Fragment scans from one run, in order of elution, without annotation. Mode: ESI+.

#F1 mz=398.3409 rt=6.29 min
m/z,相対強度
398.341,100
115.960,20
117.958,11
131.974,11
313.204,10
113.962,9
246.917,9
373.966,9
285.954,8
339.223,7
88.036,7
229.922,7
149.989,7
187.947,7
236.084,7
311.984,7
119.955,6
268.953,6
278.990,6
334.261,6
98.960,6
99.102,6

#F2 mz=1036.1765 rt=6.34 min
m/z,相対強度
120.080,100
230.113,57
475.275,57
376.169,53
229.101,45
261.093,43
341.146,43
129.100,40
136.075,39
390.184,36
205.097,34
357.179,33
237.119,33
201.169,30
325.189,29
215.139,29
257.120,28
360.172,28
168.065,28
489.275,27
172.107,27
202.083,27

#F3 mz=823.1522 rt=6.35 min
m/z,相対強度
120.080,100
129.102,71
159.090,66
110.069,40
244.128,30
136.074,29
201.122,28
244.090,27
167.079,26
132.083,24
261.087,22
277.121,22
157.099,21
709.367,21
278.145,20
202.085,20
130.064,19
173.126,19
302.101,18
138.066,18
392.153,18
551.266,18

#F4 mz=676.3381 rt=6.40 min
m/z,相対強度
245.094,100
188.070,66
104.053,55
344.164,49
129.102,46
205.096,39
364.150,36
159.091,31
217.081,28
120.080,20
542.224,18
413.184,17
146.058,15
276.134,15
242.186,15
477.233,14
532.286,14
203.122,13
316.168,12
158.098,12
246.098,12
189.074,11

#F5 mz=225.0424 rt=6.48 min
m/z,相対強度
225.042,100
209.012,78
191.001,74
210.011,50
207.032,37
191.999,28
208.034,20
211.010,12
151.024,12
178.962,10
192.997,8
189.024,8
164.983,8
98.962,7
167.052,7
196.981,7
149.022,6
212.016,5
128.953,5
191.964,5
133.035,5
118.968,5

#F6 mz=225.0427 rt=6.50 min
m/z,相対強度
225.043,100
191.000,93
209.011,79
207.032,40
208.033,29
192.002,29
210.013,24
133.011,22
192.999,20
151.023,18
211.007,16
164.983,9
213.016,8
171.016,8
118.998,7
159.968,7
136.028,7
190.889,7
151.855,6
188.988,6
156.975,6
223.169,6

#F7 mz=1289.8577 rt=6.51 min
m/z,相対強度
129.103,100
120.081,79
228.169,50
244.091,47
390.200,44
261.160,43
233.164,40
243.133,34
356.229,31
215.102,30
216.099,30
187.106,27
201.124,27
357.175,27
730.891,27
577.152,26
886.471,25
215.138,24
231.169,23
731.389,21
130.106,21
202.079,21

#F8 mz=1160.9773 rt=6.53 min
m/z,相対強度
129.102,100
120.080,58
187.107,46
228.170,37
243.133,37
215.101,36
261.158,34
233.164,33
356.227,27
357.177,26
301.151,25
244.094,24
330.129,24
390.202,19
844.945,18
326.134,16
344.146,16
676.223,16
231.060,16
231.169,16
845.453,15
314.169,15

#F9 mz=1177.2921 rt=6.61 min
m/z,相対強度
120.080,100
129.101,94
1047.603,60
1047.098,60
824.011,53
216.098,49
997.074,44
823.506,40
716.942,39
630.417,39
259.106,38
1048.105,37
889.024,37
716.444,37
889.530,35
996.573,34
997.575,32
356.145,31
1048.592,27
712.326,27
186.126,25
469.229,25

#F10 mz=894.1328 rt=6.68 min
m/z,相対強度
120.080,100
129.101,57
216.098,37
201.121,28
187.108,26
286.142,25
716.442,24
228.132,24
136.077,23
823.998,21
244.093,18
717.441,18
438.233,17
209.090,17
121.083,17
292.131,17
716.947,16
215.102,16
249.122,16
823.506,16
348.155,15
157.093,15

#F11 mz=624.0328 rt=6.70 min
m/z,相対強度
622.030,100
540.005,11
477.988,6
558.015,4
393.970,3

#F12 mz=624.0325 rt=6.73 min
m/z,相対強度
622.029,100
540.005,13
477.988,4
558.014,4
475.993,3

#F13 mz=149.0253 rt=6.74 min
m/z,相対強度
149.024,100
121.029,49
93.033,17
122.031,13
94.038,5
111.043,5
121.062,5
120.108,3
62.992,3
121.965,3
84.017,3

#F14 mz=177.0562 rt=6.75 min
m/z,相対強度
149.024,100
121.029,33
150.027,12
93.033,4

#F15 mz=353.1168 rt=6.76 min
m/z,相対強度
195.014,100
186.008,42
204.019,39
177.003,28
167.997,21
149.024,16
223.045,12
130.010,10
111.999,7
102.994,7
209.029,6
139.016,6
207.033,6
214.039,5
121.005,5
251.024,5
269.034,4
225.044,4
200.024,3
93.989,3
181.016,3
189.022,3

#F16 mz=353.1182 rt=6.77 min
m/z,相対強度
195.015,100
186.009,47
204.020,34
177.003,29
167.998,20
149.024,16
223.046,11
130.011,10
121.005,10
209.029,8
102.995,7
139.016,7
207.034,6
112.000,5
93.989,5
233.014,4
269.036,4
214.041,4
189.024,4
251.025,4
225.045,4
181.018,3

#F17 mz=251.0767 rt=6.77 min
m/z,相対強度
149.025,100
195.012,15
150.028,14
112.000,13
121.030,10
193.994,9
168.981,8
204.021,8
196.053,7
177.057,7
130.010,7
196.976,7
139.016,6
177.003,6
166.980,6
102.995,6
203.999,6
238.967,6
121.004,5
241.009,5
177.984,5
207.035,5

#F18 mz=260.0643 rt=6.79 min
m/z,相対強度
195.015,100
149.025,72
186.009,50
130.011,43
204.020,41
139.016,29
177.004,21
112.000,19
121.005,19
167.997,18
181.017,17
121.029,13
207.033,12
102.993,12
150.028,12
225.047,12
251.027,10
105.036,10
172.012,9
93.990,8
243.059,8
165.971,7

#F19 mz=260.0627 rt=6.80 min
m/z,相対強度
195.013,100
204.018,49
149.024,46
186.007,39
130.010,37
121.004,26
139.015,25
181.015,22
207.033,18
177.004,17
111.999,15
93.991,15
102.993,14
158.010,13
151.990,11
225.043,10
207.872,10
223.045,10
240.964,10
251.022,10
197.009,10
204.979,10

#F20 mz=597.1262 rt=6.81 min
m/z,相対強度
299.061,100
281.050,44
317.071,31
269.032,18
251.022,18
300.065,15
393.046,13
396.990,10
282.052,9
243.055,8
207.031,8
375.036,7
233.014,7
318.072,7
378.975,6
149.022,5
189.024,5
301.061,4
394.047,4
411.049,4
177.056,4
368.966,4

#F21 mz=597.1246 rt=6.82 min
m/z,相対強度
299.061,100
281.050,97
251.022,34
300.061,33
317.071,30
269.032,20
233.009,20
225.043,16
393.049,14
318.071,14
375.034,13
396.992,11
303.051,8
189.025,7
177.053,7
287.051,6
348.182,6
282.050,6
503.145,6
378.975,6
120.079,5
301.063,5

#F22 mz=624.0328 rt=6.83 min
m/z,相対強度
622.030,100
540.005,11
477.988,5
558.015,4
393.970,3
475.993,3

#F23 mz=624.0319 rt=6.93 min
m/z,相対強度
622.029,100
540.005,13
558.015,5
477.990,5
393.970,4

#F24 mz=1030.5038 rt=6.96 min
m/z,相対強度
159.091,100
245.095,86
120.080,61
344.162,50
475.286,49
347.229,40
542.225,32
707.305,29
104.052,27
574.353,26
130.065,24
737.418,23
129.102,23
147.113,23
233.164,23
244.093,21
246.180,21
258.109,19
575.355,18
373.133,17
476.287,17
316.167,16

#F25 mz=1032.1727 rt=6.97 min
m/z,相対強度
159.091,100
245.094,76
120.080,54
347.227,48
344.163,43
475.286,36
104.052,33
560.241,32
542.225,31
130.064,30
574.356,29
246.180,28
707.304,27
737.416,25
316.167,24
740.864,24
866.458,23
160.093,21
147.113,20
129.103,20
369.141,20
431.195,19

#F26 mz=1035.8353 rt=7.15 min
m/z,相対強度
129.101,100
159.091,89
120.081,69
130.066,54
136.075,46
186.086,44
667.339,43
271.156,41
186.124,40
183.145,39
326.164,38
215.142,38
228.135,38
160.097,37
129.063,36
230.142,35
586.305,35
244.092,35
707.302,35
230.131,34
168.065,34
143.123,34

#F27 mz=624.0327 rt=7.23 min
m/z,相対強度
622.029,100
540.005,12
477.988,5
558.015,4
475.992,3
393.970,3

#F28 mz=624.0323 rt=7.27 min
m/z,相対強度
622.029,100
540.006,11
477.989,5
558.015,4
393.970,3

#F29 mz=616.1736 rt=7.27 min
m/z,相対強度
616.172,100
557.165,47
558.163,33
614.175,10
555.167,9
294.755,8
304.041,7
228.829,7
345.195,6
460.177,6
177.058,6
475.994,6
522.247,6
56.082,6
197.082,6
444.888,6
368.152,6
128.902,6
299.075,6
149.016,6
361.882,6
414.310,6

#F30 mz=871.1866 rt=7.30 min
m/z,相対強度
129.102,100
159.090,90
136.075,80
120.080,69
187.070,38
231.119,37
167.082,34
201.126,28
110.069,27
200.137,26
261.089,25
617.297,24
341.217,23
201.102,23
181.095,22
171.113,22
228.133,22
743.375,22
226.118,21
166.088,21
131.069,21
183.145,21

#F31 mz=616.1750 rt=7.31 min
m/z,相対強度
616.175,100
557.162,39
558.164,18
614.174,8
555.169,7
559.168,6
601.155,3
498.152,3
544.140,3
435.757,3
598.740,3
177.073,2
531.201,2
543.139,2
499.151,2
560.179,2
110.076,2
413.141,2
552.672,2
129.105,2
133.088,2
247.732,2

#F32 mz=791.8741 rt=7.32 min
m/z,相対強度
129.102,100
120.082,70
136.074,65
159.090,44
110.070,42
201.121,32
183.148,25
240.110,22
341.222,22
130.064,22
186.119,21
181.060,21
103.053,21
209.096,21
238.121,20
226.117,20
171.072,20
256.126,19
413.232,19
696.365,19
259.143,18
404.233,18

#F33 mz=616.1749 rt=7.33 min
m/z,相対強度
616.174,100
557.162,40
558.167,17
614.177,8
498.145,5
559.166,4
555.167,3
558.027,2
395.116,2
512.161,2
543.149,2
540.018,2
559.055,2
560.158,2
177.054,2
393.973,1
587.942,1
226.926,1
373.976,1
393.786,1
498.217,1
227.106,1

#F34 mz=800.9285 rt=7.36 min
m/z,相対強度
129.101,100
136.075,54
110.071,45
159.090,41
201.124,41
120.081,38
201.104,36
130.064,36
244.091,30
341.214,27
160.092,26
256.127,24
228.135,23
121.083,23
226.118,22
195.086,20
229.118,20
181.099,20
103.053,20
102.052,18
234.099,18
155.115,18

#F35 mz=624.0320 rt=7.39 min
m/z,相対強度
622.029,100
540.005,12
477.988,5
558.014,4
393.969,4

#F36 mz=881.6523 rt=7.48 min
m/z,相対強度
129.102,100
120.080,99
201.122,91
136.076,73
187.069,72
213.088,61
216.100,58
287.099,54
259.106,54
159.094,52
716.436,48
716.944,45
228.132,41
197.130,40
130.064,39
169.061,39
173.126,39
277.113,39
157.094,39
286.137,39
326.179,38
226.117,38

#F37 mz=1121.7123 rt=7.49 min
m/z,相対強度
136.075,100
315.128,93
326.174,82
129.102,69
120.080,67
631.337,61
794.401,61
183.148,60
284.195,51
907.478,50
204.135,48
454.229,46
314.114,43
1091.608,41
242.148,39
244.091,37
517.299,35
1092.605,34
908.486,34
221.127,33
429.189,33
157.133,32

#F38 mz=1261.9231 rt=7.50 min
m/z,相対強度
314.116,100
326.169,98
1020.567,87
136.074,81
794.402,76
129.101,69
204.133,68
908.491,64
907.490,64
244.093,63
183.149,62
795.402,60
542.221,57
454.228,56
286.121,51
631.341,51
1091.601,49
120.079,48
284.195,47
315.133,47
428.213,46
317.216,44

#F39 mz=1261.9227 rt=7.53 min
m/z,相対強度
326.170,100
314.115,69
315.124,61
136.073,58
795.404,58
907.479,52
557.239,47
525.266,45
1091.606,45
794.407,45
242.145,43
1021.571,43
1020.567,42
120.082,42
284.195,42
388.252,39
741.322,36
286.119,32
428.209,32
742.319,32
1092.607,32
129.101,31

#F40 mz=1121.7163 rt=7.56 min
m/z,相対強度
136.074,100
314.114,82
204.131,70
120.080,62
326.169,61
794.400,54
907.493,39
242.151,35
217.065,35
407.153,33
183.151,31
429.177,31
157.132,27
244.092,27
525.268,27
201.121,26
221.132,26
343.199,25
317.217,25
419.240,25
392.177,25
121.084,24

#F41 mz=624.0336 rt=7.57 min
m/z,相対強度
622.030,100
540.005,15
477.988,6
558.015,4
393.970,4

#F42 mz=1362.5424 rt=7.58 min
m/z,相対強度
484.250,100
302.079,83
415.163,55
320.091,44
644.279,43
433.177,40
562.218,34
284.068,28
485.249,27
120.080,24
416.163,21
772.331,19
761.309,17
272.170,16
645.287,14
417.195,14
274.088,13
261.156,13
243.133,12
200.101,12
387.170,12
284.196,12

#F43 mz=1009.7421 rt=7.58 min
m/z,相対強度
136.075,100
129.102,85
183.148,74
120.080,70
326.170,64
315.130,64
186.124,55
204.133,54
794.398,53
185.127,51
187.077,51
197.124,49
795.406,49
159.092,47
157.132,44
244.092,44
213.090,42
217.063,41
217.138,39
388.151,38
318.178,37
200.100,37

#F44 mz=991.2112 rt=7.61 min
m/z,相対強度
302.080,100
484.253,95
644.277,95
120.081,94
136.075,88
185.164,66
129.102,65
284.072,60
320.087,56
415.161,55
772.338,52
258.107,47
185.129,43
171.113,42
755.313,42
645.284,39
173.129,38
433.175,35
485.249,33
311.132,33
185.059,32
270.141,31

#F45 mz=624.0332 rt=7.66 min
m/z,相対強度
622.029,100
540.005,13
477.989,5
558.015,4
393.971,4
455.986,3

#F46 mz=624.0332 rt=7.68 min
m/z,相対強度
622.029,100
540.005,14
477.989,5
558.014,4

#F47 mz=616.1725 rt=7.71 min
m/z,相対強度
616.176,100
557.165,42
152.054,17
614.179,15
475.994,13
558.163,11
559.156,10
406.990,9
586.555,9
502.972,9
169.031,8
152.078,8
233.902,8
358.833,8
512.742,8
351.793,8
393.928,8
183.904,8
202.123,8
413.242,8
545.982,8
555.671,8

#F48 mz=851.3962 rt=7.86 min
m/z,相対強度
437.193,100
438.195,28
129.100,22
120.082,12
136.077,9
213.087,9
110.071,9
439.202,8
258.123,7
137.078,7
155.080,7
230.108,7
198.088,6
235.106,6
622.022,6
513.201,6
205.102,6
202.088,6
138.050,6
167.112,6
186.124,5
157.136,5

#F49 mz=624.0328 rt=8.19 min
m/z,相対強度
622.029,100
540.005,13
477.988,5
558.015,4
393.969,4
475.992,3

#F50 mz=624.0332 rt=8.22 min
m/z,相対強度
622.029,100
540.005,13
477.988,5
558.015,5
475.992,4
393.969,3

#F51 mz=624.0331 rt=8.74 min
m/z,相対強度
622.029,100
540.005,12
477.988,5
558.014,3

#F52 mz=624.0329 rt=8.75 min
m/z,相対強度
622.029,100
540.005,13
477.987,5
558.015,5
393.970,4
475.992,4
455.985,3

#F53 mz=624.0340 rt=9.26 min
m/z,相対強度
622.029,100
540.005,13
477.987,5
558.016,5
393.970,4
475.993,3

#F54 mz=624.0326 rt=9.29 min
m/z,相対強度
622.029,100
540.004,12
477.988,5
558.014,4
393.969,3
475.992,3

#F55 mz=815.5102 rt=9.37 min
m/z,相対強度
815.510,100
136.077,24
129.099,22
101.073,22
184.074,16
240.134,14
244.095,14
452.242,14
233.170,13
709.387,13
633.577,13
93.071,12
149.136,12
153.065,12
267.116,12
110.069,12
231.056,12
699.847,12
260.139,12
479.243,12
516.326,12
588.193,12

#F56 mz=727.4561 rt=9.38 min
m/z,相対強度
727.457,100
188.082,10
152.061,8
505.297,8
304.179,8
407.067,7
410.692,7
181.093,7
136.074,7
137.071,7
173.052,7
369.159,7
300.123,7
93.069,7
150.023,6
665.587,6
244.157,6
589.872,6
198.127,6
318.158,6
356.202,6
102.053,6

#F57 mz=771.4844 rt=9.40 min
m/z,相対強度
771.484,100
184.070,11
341.297,9
718.299,8
754.410,8
141.105,8
312.149,8
403.952,8
136.076,8
616.264,8
718.392,8
272.094,8
132.013,8
257.064,8
268.108,8
130.108,7
129.101,7
240.129,7
583.065,7
283.128,7
291.864,7
498.288,7

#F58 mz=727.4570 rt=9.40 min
m/z,相対強度
727.459,100
129.102,9
112.085,6
549.279,5
120.082,5
377.965,5
420.177,5
350.916,5
696.990,5
315.890,5
425.265,5
479.848,5
553.214,5
587.880,5
116.049,5
545.810,5
641.358,5
715.930,5
136.079,5
398.121,5
158.966,5
177.116,5

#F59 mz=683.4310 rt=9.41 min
m/z,相対強度
683.436,100
184.071,11
605.435,7
493.768,6
254.971,5
374.030,5
549.634,5
139.089,5
132.095,5
341.306,5
268.092,5
120.085,5
138.053,5
102.055,5
215.104,5
364.021,5
681.418,5
285.943,5
558.641,5
589.766,5
177.110,5
504.176,5

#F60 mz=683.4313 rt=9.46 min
m/z,相対強度
683.434,100
104.106,9
184.074,9
145.100,7
631.237,6
344.184,6
179.113,6
123.119,6
367.149,6
439.263,5
565.829,5
153.102,5
562.397,5
271.147,5
361.927,5
314.873,5
326.165,5
549.289,5
628.244,5
129.124,5
618.655,5
180.988,5

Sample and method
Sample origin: Homo sapiens
Acquired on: maXis
Material: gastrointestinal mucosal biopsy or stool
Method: aqueous extract, maXis
Title: Human dataset
MassIVE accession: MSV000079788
